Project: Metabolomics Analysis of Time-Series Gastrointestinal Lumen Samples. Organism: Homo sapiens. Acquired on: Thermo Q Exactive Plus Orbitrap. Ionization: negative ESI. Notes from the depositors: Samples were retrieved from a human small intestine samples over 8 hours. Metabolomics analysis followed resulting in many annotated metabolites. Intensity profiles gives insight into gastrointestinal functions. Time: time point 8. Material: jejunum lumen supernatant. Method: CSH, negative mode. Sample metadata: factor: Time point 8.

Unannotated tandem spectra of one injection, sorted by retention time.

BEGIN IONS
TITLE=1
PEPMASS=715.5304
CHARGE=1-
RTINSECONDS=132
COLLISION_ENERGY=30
279.2316 999
280.2353 46
715.5298 198
END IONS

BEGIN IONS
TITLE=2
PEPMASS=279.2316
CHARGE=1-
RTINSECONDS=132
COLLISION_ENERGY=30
279.1602 6
279.2315 999
END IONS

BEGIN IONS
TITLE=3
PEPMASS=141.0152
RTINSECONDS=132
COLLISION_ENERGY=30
74.0587 681
74.0949 593
81.1171 675
83.0211 774
86.0570 616
87.0069 621
87.0287 646
94.9909 634
97.9157 764
114.9417 782
133.8342 672
141.0192 999
END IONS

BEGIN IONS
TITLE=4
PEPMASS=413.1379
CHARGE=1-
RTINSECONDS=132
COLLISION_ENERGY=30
84.0601 190
197.1302 440
197.1521 999
304.1933 244
END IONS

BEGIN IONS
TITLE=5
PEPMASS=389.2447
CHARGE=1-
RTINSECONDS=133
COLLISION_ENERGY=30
70.0593 181
87.6336 220
88.4766 231
197.7118 365
197.7339 999
322.5662 251
348.2428 223
END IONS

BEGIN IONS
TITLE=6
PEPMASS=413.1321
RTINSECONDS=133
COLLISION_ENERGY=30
197.7244 999
342.3576 191
END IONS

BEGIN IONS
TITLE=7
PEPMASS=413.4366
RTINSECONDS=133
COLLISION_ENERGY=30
203.1324 999
END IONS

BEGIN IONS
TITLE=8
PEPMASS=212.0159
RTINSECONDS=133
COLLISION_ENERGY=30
92.0489 309
134.0265 64
136.0418 229
140.9998 318
146.0959 465
148.1114 999
156.0108 227
END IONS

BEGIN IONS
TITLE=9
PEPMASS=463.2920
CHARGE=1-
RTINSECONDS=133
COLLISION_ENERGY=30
77.0950 222
217.0024 265
283.2642 999
304.2003 408
END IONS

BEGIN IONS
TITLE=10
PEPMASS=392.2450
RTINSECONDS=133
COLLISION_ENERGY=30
73.9354 867
77.0630 728
155.1408 861
304.2123 999
END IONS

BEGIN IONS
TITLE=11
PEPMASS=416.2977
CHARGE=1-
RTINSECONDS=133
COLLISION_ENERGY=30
108.8855 690
110.8869 719
208.0548 722
304.2053 999
END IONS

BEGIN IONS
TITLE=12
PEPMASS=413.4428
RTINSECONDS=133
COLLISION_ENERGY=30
75.5244 626
109.0310 619
116.2132 599
117.5247 658
182.6091 590
201.2927 999
243.6289 739
378.5743 619
END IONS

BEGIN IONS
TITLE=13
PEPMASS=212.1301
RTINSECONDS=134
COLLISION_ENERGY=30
92.0489 312
136.0422 230
140.9998 307
146.0957 472
148.1115 999
156.0110 203
END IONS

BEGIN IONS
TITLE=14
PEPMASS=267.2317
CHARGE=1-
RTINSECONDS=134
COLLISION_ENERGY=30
267.2318 999
267.2996 12
END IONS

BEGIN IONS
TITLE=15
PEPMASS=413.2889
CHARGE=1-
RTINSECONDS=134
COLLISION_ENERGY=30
77.4134 603
90.9656 591
202.9525 999
354.3488 716
END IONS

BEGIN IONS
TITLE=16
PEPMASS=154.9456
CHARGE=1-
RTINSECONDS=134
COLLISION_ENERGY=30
154.9457 999
END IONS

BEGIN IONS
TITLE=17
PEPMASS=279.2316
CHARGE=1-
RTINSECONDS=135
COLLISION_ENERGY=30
279.2316 999
END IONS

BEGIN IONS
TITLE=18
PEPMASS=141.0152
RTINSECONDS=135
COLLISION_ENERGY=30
90.8311 999
94.5362 968
96.5200 916
END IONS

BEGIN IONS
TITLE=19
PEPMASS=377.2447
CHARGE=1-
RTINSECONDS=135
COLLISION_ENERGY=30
72.8666 659
75.6106 756
94.7303 751
107.9395 674
120.5222 648
127.6731 627
160.7242 719
203.1328 761
216.4604 697
279.2306 999
END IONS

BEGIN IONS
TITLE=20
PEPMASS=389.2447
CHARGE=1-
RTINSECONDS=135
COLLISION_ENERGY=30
85.1564 307
103.2656 295
197.9690 683
197.9898 999
267.2319 692
END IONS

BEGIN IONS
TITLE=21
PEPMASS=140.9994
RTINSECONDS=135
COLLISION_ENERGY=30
112.5438 761
126.1135 999
END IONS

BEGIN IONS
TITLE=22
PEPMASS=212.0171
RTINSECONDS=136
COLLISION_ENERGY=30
92.0488 295
134.0265 56
136.0422 228
140.9997 337
146.0957 483
148.1115 999
156.0108 224
212.0137 62
END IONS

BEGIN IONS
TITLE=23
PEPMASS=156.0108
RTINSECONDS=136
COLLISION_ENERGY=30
79.9794 19
92.0489 471
156.0108 999
END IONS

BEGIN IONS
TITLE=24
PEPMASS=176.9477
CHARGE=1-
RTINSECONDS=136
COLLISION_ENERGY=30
94.9790 112
156.9413 999
158.9371 87
176.9476 165
END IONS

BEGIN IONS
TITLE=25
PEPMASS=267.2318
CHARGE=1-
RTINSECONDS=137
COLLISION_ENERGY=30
203.1341 8
267.2318 999
END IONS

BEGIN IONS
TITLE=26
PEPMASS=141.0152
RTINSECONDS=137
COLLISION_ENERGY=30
72.7801 832
74.8964 811
92.3921 999
98.4725 810
100.0354 804
106.5878 875
END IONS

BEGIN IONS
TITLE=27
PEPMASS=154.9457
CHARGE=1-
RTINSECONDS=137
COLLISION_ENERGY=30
72.9914 10
154.9457 999
END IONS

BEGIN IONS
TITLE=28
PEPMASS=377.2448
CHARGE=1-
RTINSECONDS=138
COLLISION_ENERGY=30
197.9466 325
197.9665 359
255.2318 999
276.8773 198
END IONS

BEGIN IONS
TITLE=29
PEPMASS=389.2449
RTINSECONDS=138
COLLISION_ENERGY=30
186.1523 415
200.0073 999
267.2336 649
268.2372 548
343.8534 429
END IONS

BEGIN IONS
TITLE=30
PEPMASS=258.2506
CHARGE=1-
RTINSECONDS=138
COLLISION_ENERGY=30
258.1655 5
258.2505 999
258.3168 11
END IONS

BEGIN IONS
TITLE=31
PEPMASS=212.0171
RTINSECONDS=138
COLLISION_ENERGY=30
92.0489 326
136.0421 249
140.9998 307
146.0958 444
148.1114 999
156.0109 235
END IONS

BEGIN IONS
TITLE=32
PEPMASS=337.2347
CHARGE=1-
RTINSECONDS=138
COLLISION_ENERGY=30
255.2317 999
337.2346 165
END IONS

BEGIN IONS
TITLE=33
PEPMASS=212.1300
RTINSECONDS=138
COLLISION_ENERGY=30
92.0488 297
134.0262 47
136.0419 277
140.9998 337
146.0957 486
148.1115 999
156.0107 224
200.0736 49
END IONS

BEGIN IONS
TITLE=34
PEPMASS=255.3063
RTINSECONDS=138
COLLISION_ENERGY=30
196.9872 999
END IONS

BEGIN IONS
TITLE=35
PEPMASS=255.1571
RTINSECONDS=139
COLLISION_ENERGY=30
255.1667 12
255.2316 999
255.3155 6
END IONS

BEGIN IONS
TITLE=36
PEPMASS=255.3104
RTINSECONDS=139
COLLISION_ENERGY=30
255.1687 8
255.2316 999
255.2969 8
255.3098 6
END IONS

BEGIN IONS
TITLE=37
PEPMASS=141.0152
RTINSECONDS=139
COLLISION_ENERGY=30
107.9499 999
124.0259 844
END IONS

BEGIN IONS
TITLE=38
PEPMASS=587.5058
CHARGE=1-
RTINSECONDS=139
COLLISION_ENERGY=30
255.2317 999
END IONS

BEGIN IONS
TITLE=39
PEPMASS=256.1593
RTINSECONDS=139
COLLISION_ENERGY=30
256.1697 9
256.1844 5
256.2351 999
END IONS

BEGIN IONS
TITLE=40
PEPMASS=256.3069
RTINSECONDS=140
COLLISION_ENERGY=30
256.1538 7
256.1705 5
256.2351 999
256.2831 6
256.2989 9
END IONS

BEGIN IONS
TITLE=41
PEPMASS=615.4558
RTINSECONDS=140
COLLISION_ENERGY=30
255.2318 999
337.2347 357
533.4529 313
END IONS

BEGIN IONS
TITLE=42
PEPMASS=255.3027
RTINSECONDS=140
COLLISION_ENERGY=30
255.1693 6
255.2317 999
255.2971 7
255.3108 7
END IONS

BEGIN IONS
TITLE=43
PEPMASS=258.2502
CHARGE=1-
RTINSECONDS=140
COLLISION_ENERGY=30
258.1812 8
258.2502 999
END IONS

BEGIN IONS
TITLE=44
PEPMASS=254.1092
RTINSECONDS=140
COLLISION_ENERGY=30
73.2119 238
76.5117 222
97.4649 262
105.6179 255
141.7513 238
198.8158 999
END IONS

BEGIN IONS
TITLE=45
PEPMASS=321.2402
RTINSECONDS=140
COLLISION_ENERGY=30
255.2317 999
256.2354 41
END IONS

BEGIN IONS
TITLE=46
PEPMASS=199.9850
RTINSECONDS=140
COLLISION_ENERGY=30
107.2964 892
136.4418 874
137.0759 999
189.6985 911
195.9229 968
END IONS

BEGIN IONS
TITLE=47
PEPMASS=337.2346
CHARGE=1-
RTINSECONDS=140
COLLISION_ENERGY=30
255.2317 999
337.2345 183
END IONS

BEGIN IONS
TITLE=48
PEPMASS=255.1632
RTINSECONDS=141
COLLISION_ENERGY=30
255.1511 7
255.1666 5
255.2317 999
255.2949 10
END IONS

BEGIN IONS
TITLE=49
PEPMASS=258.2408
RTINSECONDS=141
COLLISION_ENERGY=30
258.1919 6
258.2496 999
258.3180 7
END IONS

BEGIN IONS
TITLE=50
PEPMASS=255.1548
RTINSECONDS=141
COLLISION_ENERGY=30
255.1697 6
255.1821 6
255.2317 999
255.2975 9
END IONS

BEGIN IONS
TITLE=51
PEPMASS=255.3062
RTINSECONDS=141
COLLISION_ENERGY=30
255.1502 7
255.2317 999
255.2823 7
255.2954 12
END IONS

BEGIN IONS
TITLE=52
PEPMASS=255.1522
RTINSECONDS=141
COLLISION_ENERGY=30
255.1667 11
255.2317 999
255.3157 6
END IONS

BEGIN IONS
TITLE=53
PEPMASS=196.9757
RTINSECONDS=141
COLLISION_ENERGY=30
75.2835 924
87.7949 996
117.8124 921
131.1082 935
141.5771 999
END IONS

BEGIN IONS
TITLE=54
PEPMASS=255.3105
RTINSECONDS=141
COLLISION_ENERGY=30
255.1672 11
255.2317 999
255.3144 7
END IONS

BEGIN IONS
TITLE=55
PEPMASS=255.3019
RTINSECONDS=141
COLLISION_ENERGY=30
255.1817 5
255.2317 999
255.2818 6
255.2973 8
END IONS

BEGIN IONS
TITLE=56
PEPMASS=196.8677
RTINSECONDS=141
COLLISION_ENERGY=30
81.0481 962
140.7522 931
194.8299 999
END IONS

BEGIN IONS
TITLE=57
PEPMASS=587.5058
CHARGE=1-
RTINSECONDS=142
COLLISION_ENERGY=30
255.2317 999
END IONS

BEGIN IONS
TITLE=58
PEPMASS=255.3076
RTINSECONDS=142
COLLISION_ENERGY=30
255.1531 6
255.1661 7
255.2317 999
255.2948 8
END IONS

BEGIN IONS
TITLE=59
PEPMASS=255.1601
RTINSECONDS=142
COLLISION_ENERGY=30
255.1683 9
255.1834 5
255.2317 999
255.2959 5
255.3131 8
END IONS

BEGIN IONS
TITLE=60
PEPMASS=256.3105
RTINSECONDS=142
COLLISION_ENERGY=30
256.1699 11
256.2352 999
END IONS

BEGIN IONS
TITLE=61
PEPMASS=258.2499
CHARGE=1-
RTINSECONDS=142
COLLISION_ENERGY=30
200.0529 999
END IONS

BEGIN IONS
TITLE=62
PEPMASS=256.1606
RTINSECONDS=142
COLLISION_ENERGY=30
256.2351 999
256.3004 12
END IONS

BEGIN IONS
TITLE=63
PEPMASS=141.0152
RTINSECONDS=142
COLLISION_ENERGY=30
91.2567 706
96.2975 722
141.0190 999
END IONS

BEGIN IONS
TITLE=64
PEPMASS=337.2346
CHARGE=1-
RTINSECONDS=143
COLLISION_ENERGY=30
255.2318 999
337.2348 154
END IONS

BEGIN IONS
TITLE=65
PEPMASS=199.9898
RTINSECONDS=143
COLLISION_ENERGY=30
79.5118 384
82.0418 395
129.8137 470
157.3335 437
198.0871 999
END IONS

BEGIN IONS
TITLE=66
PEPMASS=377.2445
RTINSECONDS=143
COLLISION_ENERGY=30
98.9702 122
132.9702 57
253.1096 57
255.2318 999
304.2222 68
337.2357 274
END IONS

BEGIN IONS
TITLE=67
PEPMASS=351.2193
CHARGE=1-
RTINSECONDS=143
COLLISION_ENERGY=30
255.2317 999
END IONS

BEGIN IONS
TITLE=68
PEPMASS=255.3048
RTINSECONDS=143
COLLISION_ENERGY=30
255.1682 9
255.2317 999
255.2969 5
255.3120 8
END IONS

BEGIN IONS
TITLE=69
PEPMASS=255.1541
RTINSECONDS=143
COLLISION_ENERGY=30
255.2317 999
255.2967 11
END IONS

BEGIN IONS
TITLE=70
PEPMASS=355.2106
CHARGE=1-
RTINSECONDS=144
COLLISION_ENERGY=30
78.9643 41
98.9702 918
255.2318 999
256.2362 68
257.2380 102
END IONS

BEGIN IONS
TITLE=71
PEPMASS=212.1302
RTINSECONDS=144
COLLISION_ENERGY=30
92.0489 281
134.0260 54
136.0422 235
141.0000 326
146.0959 475
148.1115 999
156.0110 202
END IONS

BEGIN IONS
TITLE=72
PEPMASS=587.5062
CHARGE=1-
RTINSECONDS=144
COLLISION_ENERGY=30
255.2317 999
END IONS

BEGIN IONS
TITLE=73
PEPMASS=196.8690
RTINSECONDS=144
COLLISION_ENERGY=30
76.3166 587
80.8366 588
154.9460 999
END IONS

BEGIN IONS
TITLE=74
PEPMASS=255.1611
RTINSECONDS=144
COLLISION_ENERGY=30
255.1658 9
255.2317 999
END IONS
